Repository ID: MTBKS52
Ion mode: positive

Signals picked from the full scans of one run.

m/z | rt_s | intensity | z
420.560 | 264 | 9.1e0 | -
657.180 | 265 | 1.5e1 | -
676.098 | 265 | 1.2e1 | -
801.202 | 265 | 3.1e1 | -
235.185 | 265 | 1.5e1 | -
341.056 | 265 | 1.4e1 | -
373.260 | 265 | 1.0e1 | -
840.136 | 266 | 2.9e1 | -
517.080 | 266 | 1.0e1 | -
580.174 | 266 | 1.2e1 | -
156.972 | 266 | 9.4e0 | -
804.110 | 268 | 1.7e1 | -
112.959 | 268 | 1.0e1 | -
579.182 | 269 | 3.4e1 | -
496.224 | 269 | 2.1e1 | -
110.021 | 270 | 1.7e1 | -
115.967 | 270 | 1.1e1 | -
801.230 | 270 | 4.1e1 | -
611.171 | 270 | 2.4e1 | -
374.235 | 270 | 1.9e1 | -
593.160 | 270 | 1.6e1 | -
100.511 | 270 | 9.6e0 | -
802.249 | 271 | 1.8e1 | -
309.076 | 272 | 1.3e1 | -
110.018 | 273 | 1.7e1 | -
102.016 | 273 | 1.3e1 | -
128.954 | 274 | 4.7e1 | -
158.008 | 275 | 2.6e1 | -
115.969 | 275 | 1.2e1 | -
145.940 | 275 | 1.4e1 | -
169.986 | 275 | 1.3e1 | -
159.972 | 275 | 9.1e0 | -
114.975 | 277 | 1.2e1 | -
141.964 | 277 | 3.5e1 | -
111.985 | 278 | 1.9e1 | -
186.964 | 279 | 3.3e1 | -
434.023 | 279 | 1.5e1 | -
669.173 | 279 | 3.7e1 | -
137.067 | 279 | 1.5e1 | -
342.149 | 280 | 1.7e1 | -
